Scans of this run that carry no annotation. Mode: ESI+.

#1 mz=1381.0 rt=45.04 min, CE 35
m/z 402.6 <923>, 1014.1 <179>, 1319.0 <999>

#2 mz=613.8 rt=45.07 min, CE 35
m/z 343.7 <999>, 357.2 <149>, 487.5 <247>, 604.9 <906>

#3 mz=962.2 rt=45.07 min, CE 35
m/z 947.9 <999>, 948.9 <738>, 959.2 <193>

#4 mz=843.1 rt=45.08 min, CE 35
m/z 390.8 <775>, 530.2 <931>, 627.1 <706>, 749.9 <669>, 807.2 <617>, 826.0 <287>, 843.0 <999>

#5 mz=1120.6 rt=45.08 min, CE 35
m/z 454.0 <283>, 778.8 <277>, 890.5 <999>, 990.0 <288>

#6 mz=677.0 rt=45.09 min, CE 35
m/z 408.6 <716>, 507.7 <281>, 508.9 <185>, 600.4 <291>, 601.3 <999>, 640.8 <564>, 655.2 <486>, 659.4 <437>, 677.1 <397>

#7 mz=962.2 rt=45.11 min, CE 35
m/z 302.7 <513>, 324.7 <327>, 523.6 <444>, 529.6 <248>, 603.4 <312>, 937.5 <999>

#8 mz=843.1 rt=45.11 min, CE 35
m/z 313.0 <155>, 648.0 <191>, 728.5 <78>, 745.9 <65>, 807.6 <289>, 808.4 <249>, 823.9 <212>, 824.9 <999>

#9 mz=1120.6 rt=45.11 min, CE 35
m/z 849.4 <253>, 878.5 <377>, 990.4 <379>, 1056.9 <484>, 1093.1 <999>, 1102.6 <637>

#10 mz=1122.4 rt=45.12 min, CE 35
m/z 412.3 <70>, 658.6 <78>, 678.4 <118>, 745.6 <97>, 779.3 <133>, 790.3 <74>, 890.4 <44>, 990.1 <999>, 1122.6 <160>

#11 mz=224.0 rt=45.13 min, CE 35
m/z 181.8 <80>, 183.0 <999>, 193.0 <156>, 207.0 <569>, 208.3 <141>

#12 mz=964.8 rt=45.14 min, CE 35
m/z 299.2 <683>, 504.9 <523>, 507.3 <999>, 714.9 <442>, 754.2 <404>

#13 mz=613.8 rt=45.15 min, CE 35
m/z 323.1 <994>, 345.1 <457>, 495.5 <999>, 577.8 <289>, 588.0 <735>, 596.3 <515>, 599.3 <382>

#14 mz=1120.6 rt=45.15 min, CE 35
m/z 451.9 <641>, 970.2 <134>, 1070.3 <999>

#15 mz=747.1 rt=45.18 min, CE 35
m/z 619.2 <157>, 661.8 <96>, 676.0 <481>, 700.8 <416>, 706.0 <210>, 720.9 <182>, 729.1 <763>, 733.6 <999>

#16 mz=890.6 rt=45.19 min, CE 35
m/z 628.4 <256>, 641.5 <517>, 693.8 <564>, 729.0 <122>, 785.2 <443>, 808.9 <409>, 832.2 <267>, 833.5 <324>, 853.9 <515>, 857.7 <803>, 872.1 <668>, 881.3 <999>, 890.2 <511>

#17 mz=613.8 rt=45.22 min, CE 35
m/z 300.7 <307>, 312.3 <276>, 356.4 <275>, 379.4 <275>, 447.0 <370>, 461.1 <330>, 503.5 <307>, 520.5 <242>, 524.6 <999>, 527.9 <363>, 543.9 <391>, 550.2 <380>, 566.0 <424>, 568.0 <786>, 572.7 <468>, 586.7 <331>, 594.9 <763>, 597.1 <388>

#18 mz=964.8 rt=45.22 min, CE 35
m/z 505.0 <999>, 736.2 <373>

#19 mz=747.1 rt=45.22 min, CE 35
m/z 474.1 <999>, 540.1 <119>, 566.4 <660>, 655.0 <675>, 685.1 <417>, 729.3 <793>, 746.7 <462>

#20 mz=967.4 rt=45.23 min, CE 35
m/z 524.8 <99>, 551.1 <640>, 711.1 <326>, 842.3 <237>, 930.0 <999>

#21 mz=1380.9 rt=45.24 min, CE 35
m/z 416.0 <999>

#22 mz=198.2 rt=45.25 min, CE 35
m/z 68.9 <251>, 79.0 <195>, 80.9 <272>, 82.9 <954>, 93.0 <279>, 95.1 <381>, 96.9 <999>, 100.0 <563>, 107.0 <440>, 111.0 <300>, 114.0 <194>, 120.9 <555>, 124.0 <253>, 125.0 <360>, 139.0 <265>, 156.1 <206>, 156.9 <245>, 180.0 <755>

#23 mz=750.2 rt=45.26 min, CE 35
m/z 449.3 <481>, 455.7 <237>, 669.8 <155>, 670.5 <839>, 681.5 <999>, 686.9 <265>, 721.8 <208>, 750.5 <630>

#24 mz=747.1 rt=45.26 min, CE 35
m/z 576.9 <999>

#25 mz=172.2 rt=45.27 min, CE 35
m/z 130.9 <999>, 142.0 <70>, 153.9 <309>

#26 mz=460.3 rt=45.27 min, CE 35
m/z 176.8 <112>, 217.2 <92>, 336.0 <162>, 356.2 <145>, 371.8 <207>, 379.1 <105>, 415.5 <50>, 419.3 <451>, 430.0 <92>, 434.0 <161>, 438.4 <297>, 442.2 <999>, 443.2 <442>, 445.4 <194>, 450.7 <150>

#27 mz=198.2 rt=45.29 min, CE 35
m/z 69.0 <319>, 81.1 <217>, 82.9 <999>, 93.1 <307>, 95.1 <455>, 95.8 <191>, 96.9 <984>, 99.9 <418>, 106.9 <565>, 111.0 <599>, 114.0 <425>, 121.0 <241>, 125.0 <223>, 128.0 <287>, 156.7 <459>, 163.0 <375>, 180.1 <471>, 181.1 <203>

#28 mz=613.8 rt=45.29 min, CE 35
m/z 216.2 <334>, 287.1 <363>, 453.1 <99>, 465.1 <864>, 482.1 <287>, 506.6 <139>, 540.0 <236>, 566.0 <363>, 569.9 <295>, 576.4 <181>, 578.0 <936>, 595.8 <329>, 596.5 <127>, 604.0 <999>, 613.7 <588>

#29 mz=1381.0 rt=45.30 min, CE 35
m/z 1008.8 <999>

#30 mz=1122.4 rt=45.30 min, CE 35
m/z 444.6 <295>, 866.8 <571>, 878.1 <952>, 985.9 <149>, 991.0 <779>, 1122.1 <999>

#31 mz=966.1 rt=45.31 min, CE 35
m/z 944.4 <999>

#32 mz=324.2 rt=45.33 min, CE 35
m/z 268.1 <999>

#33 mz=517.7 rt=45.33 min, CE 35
m/z 313.2 <322>, 323.1 <83>, 341.3 <495>, 385.5 <175>, 443.0 <140>, 466.9 <448>, 472.1 <543>, 474.2 <689>, 475.7 <317>, 481.4 <185>, 490.5 <676>, 499.1 <999>, 500.1 <794>

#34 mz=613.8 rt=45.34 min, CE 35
m/z 468.2 <999>, 505.9 <477>, 571.9 <334>, 577.1 <111>, 596.3 <240>

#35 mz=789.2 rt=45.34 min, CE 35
m/z 740.9 <999>, 751.6 <534>

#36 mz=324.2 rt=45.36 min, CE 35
m/z 268.2 <999>

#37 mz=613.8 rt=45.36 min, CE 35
m/z 316.0 <135>, 455.2 <542>, 503.3 <529>, 506.2 <585>, 530.9 <241>, 553.9 <685>, 563.8 <999>, 566.6 <306>, 568.6 <460>, 569.9 <437>, 594.0 <148>, 595.2 <505>, 596.2 <819>, 613.8 <216>

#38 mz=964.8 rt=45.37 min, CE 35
m/z 779.4 <585>, 900.8 <999>, 928.9 <869>

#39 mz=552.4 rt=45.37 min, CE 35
m/z 186.7 <108>, 254.9 <272>, 421.2 <165>, 436.7 <168>, 467.9 <108>, 494.5 <137>, 498.9 <999>, 505.8 <346>, 507.8 <186>, 510.5 <557>, 511.2 <224>, 516.4 <76>, 549.3 <487>

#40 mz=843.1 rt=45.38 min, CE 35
m/z 604.8 <779>, 763.3 <999>

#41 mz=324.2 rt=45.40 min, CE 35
m/z 268.2 <999>

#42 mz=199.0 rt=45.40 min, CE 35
m/z 68.9 <104>, 82.9 <231>, 92.9 <190>, 97.0 <313>, 107.0 <246>, 111.1 <190>, 114.1 <78>, 121.0 <225>, 125.2 <104>, 128.1 <113>, 135.1 <102>, 138.9 <99>, 143.0 <88>, 153.0 <95>, 157.4 <118>, 158.0 <815>, 163.1 <103>, 181.0 <999>

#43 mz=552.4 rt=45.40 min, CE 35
m/z 197.4 <215>, 283.6 <208>, 285.1 <103>, 298.6 <409>, 310.4 <255>, 343.1 <122>, 397.9 <112>, 446.1 <304>, 451.8 <316>, 480.9 <140>, 484.0 <240>, 495.1 <112>, 530.5 <392>, 533.8 <427>, 535.3 <999>, 545.9 <387>

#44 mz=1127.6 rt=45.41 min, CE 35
m/z 616.4 <767>, 966.0 <463>, 1111.7 <999>

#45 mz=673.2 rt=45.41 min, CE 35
m/z 275.1 <999>, 353.1 <224>, 505.2 <290>, 577.1 <460>, 603.8 <619>, 605.1 <396>, 627.5 <743>, 636.7 <177>, 641.8 <682>, 645.8 <382>, 655.1 <257>, 656.0 <511>

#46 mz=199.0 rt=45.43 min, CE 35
m/z 83.1 <149>, 92.9 <47>, 97.0 <125>, 98.0 <129>, 101.0 <93>, 114.0 <111>, 115.3 <88>, 121.1 <53>, 126.0 <82>, 128.2 <104>, 137.2 <93>, 139.1 <67>, 143.0 <126>, 153.1 <114>, 158.0 <839>, 163.0 <148>, 180.3 <207>, 181.2 <999>

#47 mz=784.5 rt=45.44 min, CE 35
m/z 470.3 <163>, 573.0 <91>, 728.9 <109>, 767.4 <999>

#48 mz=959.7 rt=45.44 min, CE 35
m/z 353.1 <225>, 793.5 <210>, 818.0 <237>, 900.8 <370>, 909.5 <107>, 937.9 <999>, 941.1 <243>

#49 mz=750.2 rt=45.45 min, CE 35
m/z 431.1 <717>, 664.6 <999>

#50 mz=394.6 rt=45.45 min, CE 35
m/z 152.0 <259>, 209.2 <475>, 243.4 <241>, 271.0 <231>, 299.2 <234>, 328.1 <454>, 331.1 <201>, 345.5 <327>, 349.1 <529>, 351.1 <254>, 355.9 <321>, 364.2 <496>, 371.2 <367>, 375.6 <317>, 377.1 <646>, 377.7 <595>, 385.0 <999>, 385.6 <224>

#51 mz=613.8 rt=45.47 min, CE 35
m/z 349.4 <377>, 404.1 <999>, 419.0 <104>, 442.1 <133>, 537.1 <398>, 567.3 <573>, 569.1 <628>, 578.1 <193>, 595.8 <341>, 597.2 <283>, 613.5 <550>

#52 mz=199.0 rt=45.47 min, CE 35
m/z 69.0 <109>, 80.9 <121>, 82.8 <232>, 96.9 <211>, 108.4 <92>, 109.3 <69>, 111.0 <101>, 114.1 <68>, 121.1 <217>, 127.9 <120>, 135.1 <96>, 139.1 <90>, 154.8 <73>, 156.1 <73>, 158.0 <999>, 163.1 <121>, 180.1 <67>, 181.1 <600>

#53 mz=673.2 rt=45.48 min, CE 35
m/z 325.3 <237>, 351.1 <205>, 493.2 <372>, 568.3 <82>, 600.9 <999>, 614.9 <146>, 626.6 <537>, 636.8 <457>, 644.7 <308>, 655.2 <221>, 661.7 <295>, 673.0 <100>

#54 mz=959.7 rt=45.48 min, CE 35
m/z 923.6 <999>

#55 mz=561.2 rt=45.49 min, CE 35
m/z 195.2 <165>, 283.1 <288>, 309.2 <310>, 337.1 <249>, 383.2 <110>, 401.3 <307>, 429.8 <364>, 497.1 <903>, 506.1 <60>, 515.2 <471>, 523.0 <164>, 525.0 <497>, 539.5 <317>, 542.2 <546>, 543.1 <342>, 544.2 <999>

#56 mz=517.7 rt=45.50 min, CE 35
m/z 280.0 <423>, 482.1 <999>, 489.3 <473>, 499.3 <382>

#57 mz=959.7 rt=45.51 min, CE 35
m/z 615.4 <999>

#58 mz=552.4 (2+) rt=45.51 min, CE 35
m/z 220.8 <344>, 261.2 <206>, 291.0 <999>, 352.8 <157>, 412.2 <133>, 440.0 <156>, 443.0 <532>, 473.5 <793>, 507.8 <253>, 510.7 <346>, 511.4 <167>, 531.4 <219>, 534.1 <391>, 535.0 <461>, 640.8 <121>, 813.0 <215>, 825.3 <215>, 865.8 <218>

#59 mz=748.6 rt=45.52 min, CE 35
m/z 622.5 <332>, 651.9 <154>, 702.8 <511>, 706.7 <250>, 713.8 <520>, 727.3 <509>, 729.0 <439>, 730.8 <999>, 741.4 <330>

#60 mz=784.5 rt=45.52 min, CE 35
m/z 309.4 <105>, 351.0 <210>, 399.4 <138>, 441.3 <67>, 485.4 <274>, 661.6 <67>, 721.6 <126>, 749.0 <186>, 752.0 <481>, 753.3 <479>, 766.1 <350>, 767.4 <999>, 769.1 <112>

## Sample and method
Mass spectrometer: LTQ-FT (Thermo Fisher Scientific)
Run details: a blank or control run
Data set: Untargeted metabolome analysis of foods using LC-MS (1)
